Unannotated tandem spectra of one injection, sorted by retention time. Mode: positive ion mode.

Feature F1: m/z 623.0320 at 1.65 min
strong (>30%): 477.990 540.006 558.016 623.032
medium (5-30%): 289.944 290.923 331.952 351.960 393.969 413.977 415.973 455.984 457.980 475.994 541.013
weak (<5%): 269.934 287.952 329.956 352.947 353.955 395.967 478.978

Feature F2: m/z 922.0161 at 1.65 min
strong (>30%): 922.013
medium (5-30%): 677.976
weak (<5%): 115.040 643.988 733.715 789.985

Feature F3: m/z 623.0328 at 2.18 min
strong (>30%): 477.988 540.007 558.017 623.032
medium (5-30%): 289.942 290.929 331.954 351.958 353.948 393.970 413.973 415.969 455.985 457.988 475.994 541.006
weak (<5%): 287.942 291.936 329.959 373.965 559.022

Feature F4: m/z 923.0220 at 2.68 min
strong (>30%): 301.067 923.023
medium (5-30%): 135.001 302.036 302.076 302.145 304.074 329.058 644.023 677.105 738.106

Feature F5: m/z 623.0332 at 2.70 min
strong (>30%): 477.988 540.006 558.016 623.032
medium (5-30%): 289.943 291.940 331.953 351.961 353.956 373.966 393.967 413.975 415.972 455.986 457.984 475.993 541.007 559.026
weak (<5%): 269.939 290.926 329.953 352.944 371.972 395.963 478.979

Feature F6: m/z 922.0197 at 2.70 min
strong (>30%): 301.075 922.016
medium (5-30%): 302.074 303.077 790.010
weak (<5%): 622.042 715.320

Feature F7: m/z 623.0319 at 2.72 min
strong (>30%): 477.990 540.005 558.017 623.031
medium (5-30%): 125.990 269.936 289.942 331.952 351.958 353.952 393.968 413.977 415.970 455.985 457.982 475.990 478.989 541.013
weak (<5%): 204.970 287.946 290.926 311.943 349.959 559.017

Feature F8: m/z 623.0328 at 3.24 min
strong (>30%): 477.990 540.005 558.018 623.030
medium (5-30%): 247.934 289.946 331.953 351.958 393.971 413.980 415.973 455.988 457.984 475.995 541.008
weak (<5%): 204.973 287.945 291.937 311.950 373.964 416.972

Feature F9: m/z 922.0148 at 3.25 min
strong (>30%): 922.015
weak (<5%): 593.615 724.666

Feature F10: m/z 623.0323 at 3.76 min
strong (>30%): 477.987 540.006 558.018 623.032
medium (5-30%): 289.940 290.926 291.937 331.953 351.956 353.959 373.962 393.970 413.976 415.973 455.989 457.980 475.993 478.986 541.008
weak (<5%): 125.991 287.949 329.954 395.961 494.001 559.025

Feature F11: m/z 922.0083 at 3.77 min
strong (>30%): 922.013
weak (<5%): 134.983 585.009 616.876

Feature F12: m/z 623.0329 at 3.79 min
strong (>30%): 477.989 540.004 558.017 623.033
medium (5-30%): 287.949 289.944 291.936 329.957 331.955 349.963 351.959 353.950 393.970 413.975 415.970 455.991 457.988 475.995 478.990 541.006 559.024
weak (<5%): 125.991 204.970 290.926 395.964 477.914 478.958 496.000

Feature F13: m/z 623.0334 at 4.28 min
strong (>30%): 477.988 540.007 558.014 623.033
medium (5-30%): 289.943 290.927 291.936 329.957 331.953 351.958 353.954 393.969 413.975 415.974 455.987 457.980 475.992 541.010
weak (<5%): 125.988 247.933 269.933 274.928 287.946 309.948 311.952 333.957 478.983 559.027

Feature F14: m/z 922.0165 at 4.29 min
strong (>30%): 922.007
medium (5-30%): 301.132
weak (<5%): 513.771 526.277 790.982 794.931

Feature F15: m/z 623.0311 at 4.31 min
strong (>30%): 477.989 540.004 558.017 623.032
medium (5-30%): 287.948 289.939 331.950 349.962 351.957 393.968 413.977 415.969 455.986 457.976 475.994 478.984 541.010 559.017
weak (<5%): 204.971 269.941 290.927 291.932 333.950 353.950 373.965 391.975 416.943

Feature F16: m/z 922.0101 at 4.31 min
strong (>30%): 922.014
medium (5-30%): 559.301
weak (<5%): 301.128 704.965 705.177 844.247

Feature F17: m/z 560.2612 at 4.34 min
strong (>30%): 560.265
medium (5-30%): 175.042
weak (<5%): 137.064 174.991 362.925

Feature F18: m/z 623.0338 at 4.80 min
strong (>30%): 477.988 540.007 558.017 623.034
medium (5-30%): 125.987 269.937 287.946 289.944 292.928 329.960 331.954 351.958 353.951 393.969 413.975 415.971 416.961 455.987 457.983 475.997 478.991 541.008
weak (<5%): 245.937 309.952 311.944 373.971 496.002 557.924

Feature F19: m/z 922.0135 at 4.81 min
strong (>30%): 922.016
medium (5-30%): 304.991 321.097

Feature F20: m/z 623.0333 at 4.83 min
strong (>30%): 477.990 540.007 623.033
medium (5-30%): 269.937 289.938 290.929 331.953 351.959 373.964 393.970 413.976 415.971 455.986 457.981 475.996 541.010 558.013 559.013
weak (<5%): 125.990 287.952 291.938 292.928 333.946 353.957 411.979 416.963 476.992 478.991

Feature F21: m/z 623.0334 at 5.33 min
strong (>30%): 477.989 540.006 558.013 623.031
medium (5-30%): 204.968 290.922 291.942 331.951 351.958 353.954 393.970 395.967 413.976 415.972 455.989 475.995 478.989 541.010
weak (<5%): 243.937 287.944 289.937 349.959 352.943 373.965 416.960 457.986 559.024

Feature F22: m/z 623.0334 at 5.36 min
strong (>30%): 477.986 540.008 558.015 623.032
medium (5-30%): 125.993 267.939 287.947 289.945 329.956 331.949 351.955 352.947 393.969 413.975 415.975 455.987 457.981 475.993 478.990 541.007 559.023
weak (<5%): 290.923 291.938 373.970 391.975 416.963

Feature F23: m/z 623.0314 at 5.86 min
strong (>30%): 477.992 540.004 558.015 623.035
medium (5-30%): 287.951 289.943 290.923 331.956 351.958 352.942 393.971 413.976 415.964 416.952 455.985 457.984 475.989 541.007
weak (<5%): 204.974 247.931 269.938 274.928 291.937 353.952 373.959 478.966 557.929 559.018

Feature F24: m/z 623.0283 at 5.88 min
strong (>30%): 393.969 477.984 540.006 558.010 623.033
medium (5-30%): 245.936 269.935 287.944 289.943 290.922 291.933 329.958 331.956 351.958 371.963 373.964 395.970 413.975 415.968 455.986 457.979 475.994 478.989 541.002 559.019
weak (<5%): 333.952 352.948 353.953

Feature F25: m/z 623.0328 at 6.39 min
strong (>30%): 477.989 540.006 558.014 623.035
medium (5-30%): 125.989 204.970 289.936 290.924 311.948 329.952 331.956 351.953 353.952 354.946 371.976 373.970 393.969 395.964 413.972 415.969 416.957 455.987 457.986 475.988 541.009
weak (<5%): 269.934 309.955 559.029

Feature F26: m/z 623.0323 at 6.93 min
strong (>30%): 477.992 540.004 558.021 623.031
medium (5-30%): 125.990 287.948 289.938 292.919 329.961 331.951 351.957 373.965 393.972 395.958 413.971 415.976 455.988 457.983 475.991 539.900 541.010
weak (<5%): 267.941 269.935 274.929 311.952 478.966 602.012

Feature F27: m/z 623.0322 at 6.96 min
strong (>30%): 477.986 540.008 558.016 623.030
medium (5-30%): 204.974 269.937 274.929 287.944 289.935 290.928 291.933 311.948 329.952 331.948 351.959 352.941 373.963 393.968 395.960 413.975 415.972 416.950 455.981 457.995 475.995 478.984 494.010 541.013

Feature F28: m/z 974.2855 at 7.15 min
strong (>30%): 353.266 644.014
medium (5-30%): 184.072 354.272 645.019
weak (<5%): 226.937

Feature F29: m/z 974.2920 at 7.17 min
strong (>30%): 353.262 644.018
medium (5-30%): 134.021 135.005 184.072 353.163 353.199 354.275 355.279 645.018
weak (<5%): 589.947

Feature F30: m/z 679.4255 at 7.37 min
strong (>30%): 679.416
medium (5-30%): 135.003 184.072 200.948 216.899 270.974
weak (<5%): 134.978 158.955 336.870 341.314

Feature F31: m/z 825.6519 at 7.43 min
strong (>30%): 184.071
medium (5-30%): 184.038 185.079 222.011 341.293 627.531 628.512 642.581 766.580 767.556 768.573
weak (<5%): 437.197 643.556 823.673

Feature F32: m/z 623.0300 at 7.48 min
strong (>30%): 477.986 540.006 623.033
medium (5-30%): 125.991 269.935 289.942 290.928 291.940 292.923 329.949 331.952 351.961 353.957 371.976 391.972 393.968 413.978 414.960 415.968 416.959 455.982 457.986 475.984 478.988 539.879 541.011 558.010 559.020

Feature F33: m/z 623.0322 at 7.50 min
strong (>30%): 393.970 477.987 540.005 558.014 623.033
medium (5-30%): 125.985 204.973 247.933 289.942 290.908 290.938 291.941 309.947 331.948 333.951 351.961 373.963 393.927 411.982 413.973 415.973 455.982 457.984 475.996 478.991 539.881 541.001 602.031

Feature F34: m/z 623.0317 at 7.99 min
strong (>30%): 477.988 540.007 558.020 623.032
medium (5-30%): 289.945 290.922 291.943 292.914 331.952 351.955 352.942 393.970 395.971 411.980 413.918 413.978 415.963 416.976 455.984 475.992 477.006 477.939 478.969 479.001 539.907 540.955 540.993 559.034

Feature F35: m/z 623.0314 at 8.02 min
strong (>30%): 393.970 477.996 540.004 623.034
medium (5-30%): 204.980 226.952 269.938 289.945 291.937 309.957 331.958 336.945 349.968 351.962 352.939 394.984 395.962 413.977 415.974 455.989 457.987 475.994 476.988 539.932 541.004 558.010
weak (<5%): 287.948 354.937

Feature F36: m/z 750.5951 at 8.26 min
strong (>30%): 413.263
medium (5-30%): 184.071 301.139 414.265
weak (<5%): 302.140 415.271

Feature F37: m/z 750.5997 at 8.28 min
strong (>30%): 413.263
medium (5-30%): 184.069 189.012 301.140 414.267
weak (<5%): 302.132 415.282

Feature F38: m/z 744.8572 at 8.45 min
strong (>30%): 184.070 200.951
medium (5-30%): 146.979 158.963 168.072 184.023 201.953 216.915 226.957 270.946 270.973 336.912 404.831 472.907 537.525
weak (<5%): 271.984 404.915 639.024 742.579

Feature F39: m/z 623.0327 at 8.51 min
strong (>30%): 393.973 475.991 477.987 540.000 558.017 623.024
medium (5-30%): 125.992 158.961 226.958 269.933 287.925 287.957 289.914 290.925 311.929 329.952 331.940 333.933 351.961 353.961 413.971 415.963 455.987 478.977 494.003 541.018 557.951 559.006

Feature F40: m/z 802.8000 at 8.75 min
strong (>30%): 184.072
medium (5-30%): 158.963 200.951 216.921 226.949
weak (<5%): 146.976 336.930

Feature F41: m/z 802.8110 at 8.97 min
strong (>30%): 184.073 200.950 226.947
medium (5-30%): 158.957 175.030 184.038 185.077 216.920 270.972 310.931 326.900 336.928 354.809 394.876 396.871 404.888
weak (<5%): 259.932 326.840 326.866 352.842 362.928 368.890 387.227 603.527 800.596

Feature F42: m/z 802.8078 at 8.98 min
strong (>30%): 184.070 226.949
medium (5-30%): 134.999 158.953 174.949 185.070 186.083 192.910 200.897 200.951 213.109 216.919 227.939 238.080 268.952 270.961 326.890 328.922 336.930 362.882 362.920 394.888 404.911 614.852 800.589
weak (<5%): 294.082 422.938 462.875

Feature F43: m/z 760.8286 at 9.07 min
strong (>30%): 184.072 216.922 226.949
medium (5-30%): 158.959 185.062 200.953 218.919 286.973 352.887 362.924
weak (<5%): 256.972 420.888 422.879 490.865

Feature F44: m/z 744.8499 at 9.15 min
strong (>30%): 200.950
medium (5-30%): 109.105 158.956 164.921 184.071 216.916 226.946 270.942 270.981 294.936 310.947 336.925 379.914 404.902 462.899
weak (<5%): 200.876 201.949 227.926 268.933 272.036 320.839 362.832 384.866 410.852 473.120

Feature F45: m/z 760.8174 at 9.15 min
strong (>30%): 184.071 216.920 226.949
medium (5-30%): 124.997 135.002 158.959 184.037 185.077 200.954 218.920 270.985 336.886 352.898 362.926 420.882 422.887 488.898
weak (<5%): 185.227 285.849 285.926 353.819 354.907 378.915 478.338 506.944

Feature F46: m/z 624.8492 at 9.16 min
strong (>30%): 622.027
medium (5-30%): 158.962 200.948 216.901 216.919 218.917 226.947 415.977 455.988 477.987 540.012 558.017 622.940 623.038
weak (<5%): 393.970

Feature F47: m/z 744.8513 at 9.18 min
strong (>30%): 200.949 336.920
medium (5-30%): 135.009 158.957 184.066 216.915 218.923 226.943 268.943 270.969 310.923 337.907 404.914
weak (<5%): 265.937 302.918 320.845 378.916 404.797 465.224

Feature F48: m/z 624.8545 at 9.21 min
strong (>30%): 622.029
medium (5-30%): 158.955 200.954 216.923 226.949 393.979 415.942 477.989 539.993 557.978 558.015 623.034
weak (<5%): 206.888 218.917 274.929 340.344 415.973 621.889

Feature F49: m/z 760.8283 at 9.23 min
strong (>30%): 184.071 216.924 226.950
medium (5-30%): 158.963 174.949 200.953 218.920 226.895 227.940 240.852 284.888 286.902 294.938 352.804 352.897 353.905 354.895 420.882 430.889 489.891
weak (<5%): 201.952 208.898 284.983 336.926 353.946 362.927 406.970 421.979

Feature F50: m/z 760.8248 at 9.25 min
strong (>30%): 158.962 184.070 216.918 226.950
medium (5-30%): 184.892 185.081 200.949 218.918 284.897 286.968 294.861 352.896 354.880 362.931 420.829 420.887 421.901 478.859
weak (<5%): 232.889 268.963 352.783 352.827 353.922 422.081

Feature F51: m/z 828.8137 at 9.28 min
strong (>30%): 216.919 226.949
medium (5-30%): 135.003 158.966 184.072 200.953 201.122 218.916 226.909 227.946 243.941 244.979 284.899 286.902 294.947 310.928 335.942 336.942 341.082 352.900 362.854 362.926 420.878 422.874 422.956 430.903 558.765 635.338

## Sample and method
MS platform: maXis
Method: positive mode LC-MS/MS, maXis
Run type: blank
Dataset: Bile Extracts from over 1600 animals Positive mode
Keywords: Bile Acids, Animals, Bile Salts
Repository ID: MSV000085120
